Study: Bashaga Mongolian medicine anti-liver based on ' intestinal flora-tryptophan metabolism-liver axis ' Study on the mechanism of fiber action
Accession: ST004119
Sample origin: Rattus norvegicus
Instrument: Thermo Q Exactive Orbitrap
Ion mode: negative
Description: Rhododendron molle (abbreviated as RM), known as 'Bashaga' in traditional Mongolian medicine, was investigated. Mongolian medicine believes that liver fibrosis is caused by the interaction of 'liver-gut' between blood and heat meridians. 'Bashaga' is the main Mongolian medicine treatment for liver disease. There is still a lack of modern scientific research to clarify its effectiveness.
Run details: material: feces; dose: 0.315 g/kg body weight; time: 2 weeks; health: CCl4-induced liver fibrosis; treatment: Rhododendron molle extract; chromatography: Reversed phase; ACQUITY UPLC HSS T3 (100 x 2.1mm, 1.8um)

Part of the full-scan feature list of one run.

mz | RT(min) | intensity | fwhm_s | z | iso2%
274.0332 | 3.32 | 1.8e5 | 15 | - | -
261.0800 | 3.32 | 1.4e5 | 9 | - | -
453.0853 | 3.32 | 1.2e5 | 11 | - | -
243.0872 | 3.32 | 1.2e5 | 15 | - | -
211.0603 | 3.32 | 1.2e5 | 19 | - | -
194.0452 | 3.32 | 1.1e5 | 28 | - | -
523.1747 | 3.32 | 1.0e5 | 9 | - | -
151.0389 | 3.32 | 9.9e4 | 32 | - | -
296.1137 | 3.32 | 9.5e4 | 9 | - | -
201.0761 | 3.36 | 5.7e5 | 11 | - | -
234.0803 | 3.36 | 4.4e5 | 9 | - | -
351.1480 | 3.36 | 3.5e5 | 13 | - | -
539.1701 | 3.36 | 2.9e5 | 9 | - | -
271.0823 | 3.36 | 2.5e5 | 9 | - | -
397.1865 | 3.36 | 2.4e5 | 15 | - | -
196.0608 | 3.36 | 1.3e5 | 11 | - | -
117.0544 | 3.36 | 1.2e5 | 6 | - | -
226.0587 | 3.36 | 9.0e4 | 13 | - | -
163.0424 | 3.36 | 8.9e4 | 9 | - | -
239.0920 | 3.36 | 7.3e4 | 11 | - | -
277.1656 | 3.36 | 6.7e4 | 17 | - | -
331.1396 | 3.36 | 6.5e4 | 26 | - | -
287.1037 | 3.36 | 6.1e4 | 15 | - | -
146.9649 | 3.36 | 5.6e4 | 32 | - | -
379.1761 | 3.39 | 6.2e5 | 9 | - | -
314.1067 | 3.39 | 6.2e5 | 9 | - | -
159.0652 | 3.39 | 6.1e5 | 9 | - | -
359.0804 | 3.39 | 6.0e5 | 13 | - | -
197.1176 | 3.39 | 5.3e5 | 6 | - | -
365.1270 | 3.39 | 3.6e5 | 13 | - | -
323.1168 | 3.39 | 3.5e5 | 30 | - | -
329.1605 | 3.39 | 3.5e5 | 19 | - | -
309.1377 | 3.39 | 2.5e5 | 17 | - | -
262.0713 | 3.39 | 2.2e5 | 13 | - | -
481.2992 | 3.39 | 2.2e5 | 11 | - | -
161.9126 | 3.39 | 2.0e5 | 40 | - | -
135.8936 | 3.39 | 2.0e5 | 19 | - | -
153.8675 | 3.39 | 2.0e5 | 15 | - | -
199.0968 | 3.39 | 1.8e5 | 32 | - | -
407.1359 | 3.39 | 1.4e5 | 19 | - | -
411.1113 | 3.39 | 1.4e5 | 17 | - | -
132.8990 | 3.39 | 1.2e5 | 19 | - | -
470.2601 | 3.39 | 1.2e5 | 15 | - | -
443.1379 | 3.39 | 1.1e5 | 11 | - | -
459.1325 | 3.39 | 1.1e5 | 19 | - | -
451.2548 | 3.39 | 1.0e5 | 19 | - | -
234.0564 | 3.39 | 9.3e4 | 26 | - | -
128.0089 | 3.39 | 9.0e4 | 26 | - | -
347.1709 | 3.39 | 8.0e4 | 32 | - | -
194.9051 | 3.39 | 7.8e4 | 26 | - | -
329.0337 | 3.39 | 7.1e4 | 23 | - | -
308.1250 | 3.39 | 6.8e4 | 19 | - | -
363.2023 | 3.39 | 5.7e4 | 17 | - | -
635.2716 | 3.43 | 5.7e5 | 6 | - | -
287.0958 | 3.43 | 5.1e5 | 11 | - | -
343.0855 | 3.43 | 4.7e5 | 46 | - | -
377.2178 | 3.43 | 4.0e5 | 21 | - | -
427.2333 | 3.43 | 4.0e5 | 38 | 1 | -
361.1415 | 3.43 | 3.9e5 | 9 | - | -
215.1282 | 3.43 | 2.8e5 | 21 | - | -
515.1225 | 3.43 | 2.7e5 | 9 | - | -
327.1449 | 3.43 | 2.6e5 | 17 | - | -
299.1134 | 3.43 | 2.1e5 | 32 | - | -
233.1389 | 3.43 | 2.0e5 | 9 | - | -
461.1480 | 3.43 | 2.0e5 | 13 | - | -
329.0696 | 3.43 | 1.9e5 | 11 | - | -
303.6064 | 3.43 | 1.9e5 | 13 | - | -
295.6089 | 3.43 | 1.7e5 | 9 | - | -
247.1548 | 3.43 | 1.6e5 | 19 | - | -
501.1437 | 3.43 | 1.5e5 | 11 | - | -
411.2027 | 3.43 | 1.3e5 | 21 | - | -
421.2441 | 3.43 | 1.3e5 | 25 | - | -
337.0960 | 3.43 | 1.1e5 | 42 | - | -
359.1711 | 3.43 | 9.9e4 | 15 | - | -
345.1555 | 3.43 | 9.1e4 | 28 | - | -
419.0994 | 3.43 | 7.3e4 | 13 | - | -
305.1968 | 3.43 | 7.1e4 | 13 | - | -
264.9444 | 3.46 | 5.9e5 | 8 | - | -
343.0486 | 3.46 | 5.5e5 | 11 | - | -
241.0712 | 3.46 | 4.1e5 | 11 | - | -
265.1055 | 3.46 | 3.6e5 | 8 | - | -
203.1281 | 3.46 | 3.2e5 | 17 | - | -
482.2867 | 3.46 | 3.2e5 | 10 | - | -
317.1602 | 3.46 | 2.9e5 | 32 | - | -
213.0762 | 3.46 | 2.4e5 | 28 | - | -
341.0699 | 3.46 | 1.4e5 | 15 | - | -
285.0984 | 3.46 | 1.2e5 | 17 | - | -
439.1063 | 3.46 | 1.2e5 | 19 | - | -
443.2284 | 3.46 | 9.4e4 | 32 | - | -
253.1078 | 3.50 | 3.3e5 | 34 | - | -
276.0852 | 3.53 | 4.8e5 | 15 | - | -
171.0653 | 3.53 | 2.2e5 | 13 | - | -
151.0753 | 3.53 | 1.4e5 | 8 | - | -
466.2919 | 3.57 | 5.4e5 | 15 | - | -
190.0501 | 3.57 | 4.7e5 | 10 | - | -
254.1031 | 3.57 | 3.9e5 | 8 | - | -
333.1917 | 3.57 | 3.5e5 | 23 | - | -
275.1499 | 3.57 | 3.3e5 | 10 | - | -
665.2823 | 3.57 | 2.9e5 | 15 | - | -
303.1811 | 3.57 | 2.8e5 | 27 | - | -
423.0753 | 3.57 | 2.2e5 | 17 | - | -
591.2821 | 3.57 | 1.7e5 | 21 | - | -
261.1706 | 3.57 | 1.4e5 | 13 | - | -
313.1655 | 3.60 | 6.0e5 | 38 | 1 | -
349.1323 | 3.60 | 5.9e5 | 21 | - | -
307.1219 | 3.60 | 5.2e5 | 21 | - | -
275.0595 | 3.60 | 4.7e5 | 19 | - | -
331.1761 | 3.60 | 4.4e5 | 29 | - | -
181.0860 | 3.60 | 3.7e5 | 10 | - | -
393.2858 | 3.60 | 3.6e5 | 10 | - | -
456.2817 | 3.60 | 3.2e5 | 6 | - | -
423.2966 | 3.60 | 3.0e5 | 13 | - | -
319.2121 | 3.60 | 2.8e5 | 23 | - | -
167.0339 | 3.60 | 2.8e5 | 15 | - | -
315.0907 | 3.60 | 2.7e5 | 19 | - | -
269.1029 | 3.60 | 2.5e5 | 10 | - | -
137.0232 | 3.60 | 2.4e5 | 13 | - | -
325.0955 | 3.60 | 2.4e5 | 10 | - | -
181.0133 | 3.60 | 2.3e5 | 10 | - | -
263.1499 | 3.60 | 2.0e5 | 8 | - | -
439.2919 | 3.60 | 1.9e5 | 8 | - | -
635.3093 | 3.60 | 1.9e5 | 10 | - | -
435.2593 | 3.60 | 1.8e5 | 25 | - | -
545.3328 | 3.60 | 1.7e5 | 8 | - | -
967.6626 | 3.60 | 1.6e5 | 8 | - | -
213.1126 | 3.60 | 1.2e5 | 23 | - | -
422.1559 | 3.60 | 9.8e4 | 13 | - | -
417.1190 | 3.64 | 6.1e5 | 10 | - | -
281.0699 | 3.64 | 5.0e5 | 10 | - | -
401.1243 | 3.64 | 3.6e5 | 8 | - | -
339.0942 | 3.64 | 3.6e5 | 8 | - | -
327.0906 | 3.64 | 3.5e5 | 21 | - | -
407.2650 | 3.64 | 3.4e5 | 10 | - | -
403.1414 | 3.64 | 3.2e5 | 27 | - | -
373.0950 | 3.64 | 2.7e5 | 13 | - | -
465.1792 | 3.64 | 2.2e5 | 30 | - | -
453.2156 | 3.64 | 2.0e5 | 21 | - | -
515.3218 | 3.64 | 2.0e5 | 15 | - | -
417.2125 | 3.64 | 1.9e5 | 25 | - | -
311.1164 | 3.64 | 1.7e5 | 10 | - | -
491.1945 | 3.64 | 1.5e5 | 10 | - | -
615.2829 | 3.64 | 1.4e5 | 25 | - | -
309.1012 | 3.67 | 5.2e5 | 19 | - | -
471.2426 | 3.67 | 5.2e5 | 12 | - | -
347.2073 | 3.67 | 4.4e5 | 10 | - | -
297.1339 | 3.67 | 4.4e5 | 23 | - | -
450.2971 | 3.67 | 3.9e5 | 12 | - | -
211.0969 | 3.67 | 3.8e5 | 10 | - | -
530.2530 | 3.67 | 2.7e5 | 12 | - | -
375.2022 | 3.67 | 2.6e5 | 29 | - | -
619.3149 | 3.67 | 2.6e5 | 30 | - | -
579.1506 | 3.67 | 2.6e5 | 8 | - | -
207.0113 | 3.67 | 2.5e5 | 8 | - | -
453.2976 | 3.67 | 2.3e5 | 8 | - | -
445.1528 | 3.67 | 2.2e5 | 27 | - | -
317.1396 | 3.67 | 2.1e5 | 8 | - | -
429.1946 | 3.67 | 2.0e5 | 23 | - | -
543.3176 | 3.67 | 2.0e5 | 27 | - | -
541.3013 | 3.67 | 1.4e5 | 13 | - | -
471.1691 | 3.67 | 1.4e5 | 21 | - | -
377.1619 | 3.67 | 1.4e5 | 21 | - | -
435.1295 | 3.67 | 1.4e5 | 17 | - | -
405.2492 | 3.71 | 6.2e5 | 19 | - | -
131.0701 | 3.71 | 6.2e5 | 8 | - | -
363.1812 | 3.71 | 6.2e5 | 10 | - | -
383.0770 | 3.71 | 5.3e5 | 8 | - | -
268.0646 | 3.71 | 4.9e5 | 8 | - | -
383.2438 | 3.71 | 4.0e5 | 10 | - | -
324.0001 | 3.71 | 3.8e5 | 8 | - | -
527.1917 | 3.71 | 3.4e5 | 15 | - | -
283.0856 | 3.71 | 3.3e5 | 17 | - | -
378.1192 | 3.71 | 3.1e5 | 17 | - | -
617.2984 | 3.71 | 2.8e5 | 25 | - | -
171.1016 | 3.71 | 2.3e5 | 15 | - | -
573.2733 | 3.71 | 2.2e5 | 28 | - | -
379.1427 | 3.71 | 2.1e5 | 36 | - | -
613.1909 | 3.71 | 2.1e5 | 15 | - | -
589.3029 | 3.71 | 2.0e5 | 21 | - | -
587.2130 | 3.71 | 2.0e5 | 12 | - | -
419.2283 | 3.71 | 2.0e5 | 19 | - | -
301.1114 | 3.71 | 2.0e5 | 12 | - | -
281.1025 | 3.71 | 1.9e5 | 13 | - | -
467.1952 | 3.71 | 1.8e5 | 23 | - | -
553.3013 | 3.71 | 1.5e5 | 23 | - | -
247.1547 | 3.74 | 6.2e5 | 10 | - | -
229.1076 | 3.74 | 5.9e5 | 21 | - | -
211.0603 | 3.74 | 5.8e5 | 6 | - | -
424.1249 | 3.74 | 5.8e5 | 8 | - | -
495.2961 | 3.74 | 5.4e5 | 27 | 1 | -
311.1500 | 3.74 | 4.7e5 | 25 | - | -
429.1583 | 3.74 | 4.7e5 | 27 | - | -
449.1844 | 3.74 | 4.4e5 | 23 | - | -
375.1090 | 3.74 | 4.2e5 | 17 | - | -
239.1284 | 3.74 | 4.2e5 | 21 | - | -
267.0908 | 3.74 | 3.5e5 | 15 | - | -
513.3073 | 3.74 | 3.3e5 | 23 | - | -
255.1235 | 3.74 | 3.1e5 | 27 | - | -
447.1687 | 3.74 | 3.0e5 | 23 | - | -
221.0846 | 3.74 | 2.4e5 | 15 | - | -
555.3172 | 3.74 | 2.2e5 | 30 | - | -
271.1187 | 3.74 | 2.1e5 | 40 | - | -
197.0447 | 3.74 | 1.8e5 | 13 | - | -
439.2359 | 3.74 | 1.8e5 | 13 | - | -
455.1393 | 3.74 | 1.8e5 | 13 | - | -
417.2493 | 3.74 | 1.7e5 | 12 | - | -
589.2682 | 3.74 | 1.5e5 | 15 | - | -
587.2522 | 3.74 | 1.5e5 | 21 | - | -
443.1366 | 3.74 | 1.4e5 | 15 | - | -
397.2228 | 3.74 | 1.4e5 | 64 | - | -
513.2152 | 3.74 | 1.2e5 | 10 | - | -
335.1168 | 3.78 | 5.8e5 | 27 | - | -
297.1704 | 3.78 | 5.8e5 | 30 | - | -
383.2075 | 3.78 | 5.7e5 | 27 | - | -
541.2075 | 3.78 | 5.7e5 | 10 | - | -
341.1967 | 3.78 | 5.5e5 | 38 | - | -
431.1739 | 3.78 | 5.3e5 | 30 | 1 | -
377.1254 | 3.78 | 5.2e5 | 17 | - | -
615.2073 | 3.78 | 4.5e5 | 8 | - | -
127.0752 | 3.78 | 4.4e5 | 8 | - | -
219.0691 | 3.78 | 4.1e5 | 8 | - | -
437.2210 | 3.78 | 4.0e5 | 19 | - | -
197.0811 | 3.78 | 3.9e5 | 10 | - | -
327.1810 | 3.78 | 3.3e5 | 25 | - | -
401.1632 | 3.78 | 3.3e5 | 19 | - | -
559.2573 | 3.78 | 3.2e5 | 25 | - | -
503.2319 | 3.78 | 3.1e5 | 21 | - | -
555.1871 | 3.78 | 3.0e5 | 13 | - | -
557.2781 | 3.78 | 2.8e5 | 40 | - | -
473.1851 | 3.78 | 2.8e5 | 32 | - | -
511.2907 | 3.78 | 2.6e5 | 25 | - | -
523.2910 | 3.78 | 2.6e5 | 30 | - | -
207.0689 | 3.78 | 2.5e5 | 8 | - | -
227.0920 | 3.78 | 2.5e5 | 21 | - | -
261.0801 | 3.78 | 2.4e5 | 21 | - | -
499.2001 | 3.78 | 2.2e5 | 17 | - | -
263.1287 | 3.78 | 2.2e5 | 17 | - | -
185.0809 | 3.78 | 2.1e5 | 8 | - | -
489.2703 | 3.78 | 2.0e5 | 13 | - | -
475.2000 | 3.78 | 1.9e5 | 19 | - | -
325.1306 | 3.78 | 1.8e5 | 21 | - | -
341.1602 | 3.78 | 1.8e5 | 32 | - | -
454.2657 | 3.78 | 1.7e5 | 25 | - | -
463.1632 | 3.78 | 1.6e5 | 19 | - | -
597.1607 | 3.78 | 1.6e5 | 11 | - | -
489.1794 | 3.78 | 1.6e5 | 29 | - | -
413.2173 | 3.78 | 1.6e5 | 32 | - | -
371.2072 | 3.78 | 1.5e5 | 60 | - | -
289.2019 | 3.78 | 1.3e5 | 10 | - | -
455.2658 | 3.78 | 1.1e5 | 17 | - | -
315.1812 | 3.81 | 6.4e5 | 32 | - | -
269.1393 | 3.81 | 6.2e5 | 27 | - | -
385.2230 | 3.81 | 6.1e5 | 47 | - | -
421.1522 | 3.81 | 6.1e5 | 21 | - | -
319.0677 | 3.81 | 6.1e5 | 9 | - | -
361.0934 | 3.81 | 5.3e5 | 19 | - | -
337.1325 | 3.81 | 5.3e5 | 17 | - | -
289.1116 | 3.81 | 4.3e5 | 15 | - | -
553.3384 | 3.81 | 3.8e5 | 51 | - | -
135.0439 | 3.81 | 3.8e5 | 10 | - | -
261.1129 | 3.81 | 3.7e5 | 17 | - | -
551.3228 | 3.81 | 3.5e5 | 30 | - | -
267.1236 | 3.81 | 3.5e5 | 19 | - | -
619.2777 | 3.81 | 3.4e5 | 8 | - | -
470.2291 | 3.81 | 3.4e5 | 17 | - | -
541.3382 | 3.81 | 3.3e5 | 32 | - | -
425.1847 | 3.81 | 3.2e5 | 23 | - | -
633.2446 | 3.81 | 3.1e5 | 11 | - | -
571.2561 | 3.81 | 2.7e5 | 21 | - | -
345.1916 | 3.81 | 2.6e5 | 21 | - | -
355.1761 | 3.81 | 2.5e5 | 40 | - | -
445.1890 | 3.81 | 2.4e5 | 36 | - | -
555.2636 | 3.81 | 2.3e5 | 40 | - | -
353.1968 | 3.81 | 2.1e5 | 47 | - | -
621.3305 | 3.81 | 2.1e5 | 19 | - | -
425.2178 | 3.81 | 2.1e5 | 36 | - | -
643.3342 | 3.81 | 1.9e5 | 11 | - | -
403.1790 | 3.81 | 1.8e5 | 19 | - | -
253.1443 | 3.81 | 1.8e5 | 30 | - | -
515.2311 | 3.81 | 1.8e5 | 19 | - | -
605.3356 | 3.81 | 1.6e5 | 32 | - | -
567.3176 | 3.81 | 1.5e5 | 19 | - | -
427.1423 | 3.81 | 1.4e5 | 15 | - | -
415.1424 | 3.81 | 1.3e5 | 19 | - | -
453.2500 | 3.81 | 1.3e5 | 17 | - | -
299.1861 | 3.85 | 6.3e5 | 25 | - | -
381.2281 | 3.85 | 5.9e5 | 23 | - | -
501.2160 | 3.85 | 5.8e5 | 21 | 1 | -
411.2386 | 3.85 | 5.8e5 | 25 | - | -
411.1057 | 3.85 | 5.6e5 | 8 | - | -
525.3068 | 3.85 | 5.5e5 | 34 | 1 | -
359.1146 | 3.85 | 5.3e5 | 32 | - | -
163.0389 | 3.85 | 4.6e5 | 13 | - | -
433.1899 | 3.85 | 4.6e5 | 34 | - | -
539.3224 | 3.85 | 4.4e5 | 42 | - | -
357.1918 | 3.85 | 4.1e5 | 34 | - | -
527.2676 | 3.85 | 4.1e5 | 32 | - | -
381.1584 | 3.85 | 3.9e5 | 23 | - | -
391.1038 | 3.85 | 3.8e5 | 11 | - | -
631.2393 | 3.85 | 3.8e5 | 6 | - | -
409.1766 | 3.85 | 3.6e5 | 8 | - | -
483.2055 | 3.85 | 3.1e5 | 36 | - | -
499.3279 | 3.85 | 3.1e5 | 28 | - | -
295.1185 | 3.85 | 3.0e5 | 19 | - | -
601.3047 | 3.85 | 3.0e5 | 36 | - | -
343.1762 | 3.85 | 2.8e5 | 30 | - | -
259.1814 | 3.85 | 2.7e5 | 19 | - | -
569.3328 | 3.85 | 2.7e5 | 25 | - | -
337.1658 | 3.85 | 2.6e5 | 21 | - | -
321.1376 | 3.85 | 2.4e5 | 15 | - | -
455.1738 | 3.85 | 2.3e5 | 23 | - | -
401.2006 | 3.85 | 2.2e5 | 11 | - | -
575.2879 | 3.85 | 2.0e5 | 15 | - | -
493.2804 | 3.85 | 1.9e5 | 53 | - | -
323.1510 | 3.85 | 1.8e5 | 19 | - | -
353.1606 | 3.85 | 1.7e5 | 34 | - | -
851.3849 | 3.85 | 1.5e5 | 15 | - | -
585.2730 | 3.85 | 1.5e5 | 38 | - | -
599.1763 | 3.85 | 1.4e5 | 8 | - | -
387.1488 | 3.88 | 5.6e5 | 21 | - | -
881.3961 | 3.88 | 5.2e5 | 11 | - | -
279.1236 | 3.88 | 4.4e5 | 17 | - | -
279.0907 | 3.88 | 4.0e5 | 11 | - | -
500.2973 | 3.88 | 3.7e5 | 19 | - | -
420.2140 | 3.88 | 3.3e5 | 25 | - | -
387.1844 | 3.88 | 2.6e5 | 11 | - | -
419.1843 | 3.88 | 1.7e5 | 11 | - | -
557.2409 | 3.88 | 1.4e5 | 27 | - | -
512.2683 | 3.92 | 5.8e5 | 11 | - | -
502.1829 | 3.92 | 4.1e5 | 11 | - | -
225.0762 | 3.92 | 4.1e5 | 11 | - | -
301.0713 | 3.92 | 2.9e5 | 9 | - | -
561.2731 | 3.92 | 2.3e5 | 30 | - | -
629.2237 | 3.92 | 2.0e5 | 11 | - | -
535.2912 | 3.92 | 1.7e5 | 28 | - | -
269.1029 | 3.92 | 1.6e5 | 8 | - | -
465.2487 | 3.92 | 1.5e5 | 34 | - | -
465.1948 | 3.92 | 1.3e5 | 19 | - | -
387.2025 | 3.92 | 1.3e5 | 43 | - | -
581.1663 | 3.95 | 5.9e5 | 11 | - | -
339.1810 | 3.95 | 5.8e5 | 23 | 1 | -
267.1601 | 3.95 | 5.8e5 | 24 | - | -
265.1444 | 3.95 | 5.7e5 | 19 | - | -
515.3128 | 3.95 | 5.6e5 | 9 | - | -
401.2178 | 3.95 | 5.6e5 | 42 | - | -
637.2759 | 3.95 | 4.6e5 | 13 | 1 | -
537.3430 | 3.95 | 4.5e5 | 45 | - | -
687.2699 | 3.95 | 4.5e5 | 11 | - | -
599.2129 | 3.95 | 4.3e5 | 9 | - | -
409.2225 | 3.95 | 4.3e5 | 34 | 1 | -
569.2025 | 3.95 | 3.8e5 | 13 | - | -
437.2537 | 3.95 | 3.7e5 | 30 | - | -
325.2017 | 3.95 | 3.6e5 | 32 | - | -
507.2959 | 3.95 | 3.3e5 | 62 | - | -
483.2367 | 3.95 | 3.3e5 | 11 | - | -
537.3073 | 3.95 | 3.1e5 | 43 | - | -
567.3529 | 3.95 | 2.9e5 | 32 | - | -
445.2258 | 3.95 | 2.8e5 | 13 | - | -
439.2693 | 3.95 | 2.7e5 | 30 | - | -
203.1282 | 3.95 | 2.7e5 | 11 | - | -
377.2908 | 3.95 | 2.5e5 | 9 | - | -
373.1865 | 3.95 | 2.4e5 | 38 | - | -
450.2343 | 3.95 | 2.4e5 | 15 | - | -
431.2287 | 3.95 | 2.3e5 | 28 | - | -
395.2080 | 3.95 | 2.3e5 | 40 | - | -
541.2471 | 3.95 | 2.2e5 | 27 | - | -
549.3064 | 3.95 | 2.2e5 | 34 | - | -
399.2021 | 3.95 | 2.1e5 | 47 | - | -
272.1583 | 3.95 | 2.0e5 | 27 | - | -
433.2438 | 3.95 | 1.9e5 | 32 | - | -
335.1531 | 3.95 | 1.9e5 | 24 | - | -
365.1630 | 3.95 | 1.8e5 | 51 | - | -
505.2807 | 3.95 | 1.8e5 | 58 | - | -
376.2786 | 3.95 | 1.8e5 | 21 | - | -
435.2385 | 3.95 | 1.7e5 | 43 | - | -
272.0565 | 3.95 | 1.6e5 | 9 | - | -
434.1928 | 3.95 | 1.6e5 | 15 | - | -
543.3535 | 3.95 | 1.6e5 | 30 | - | -
228.0744 | 3.95 | 1.5e5 | 38 | - | -
339.2172 | 3.95 | 1.2e5 | 15 | - | -
587.2884 | 3.95 | 1.1e5 | 43 | - | -
424.1609 | 3.99 | 5.4e5 | 9 | - | -
456.2714 | 3.99 | 5.3e5 | 6 | - | -
155.1066 | 3.99 | 5.1e5 | 11 | - | -
451.2006 | 3.99 | 4.9e5 | 15 | - | -
439.2826 | 3.99 | 4.8e5 | 9 | - | -
385.1323 | 3.99 | 3.6e5 | 17 | - | -
430.2264 | 3.99 | 3.5e5 | 19 | - | -
480.3047 | 3.99 | 3.2e5 | 36 | - | -
417.1951 | 3.99 | 3.2e5 | 45 | - | -
277.1075 | 3.99 | 3.1e5 | 11 | - | -
457.1896 | 3.99 | 2.8e5 | 32 | - | -
510.3150 | 3.99 | 2.2e5 | 39 | - | -
550.2229 | 3.99 | 2.1e5 | 9 | - | -
429.2501 | 3.99 | 2.0e5 | 36 | - | -
325.1655 | 3.99 | 1.8e5 | 45 | - | -
544.3126 | 3.99 | 1.7e5 | 34 | - | -
526.3461 | 3.99 | 1.2e5 | 58 | - | -
443.3124 | 4.03 | 4.1e5 | 9 | - | -
343.1207 | 4.03 | 3.0e5 | 15 | - | -
605.2982 | 4.03 | 2.4e5 | 15 | - | -
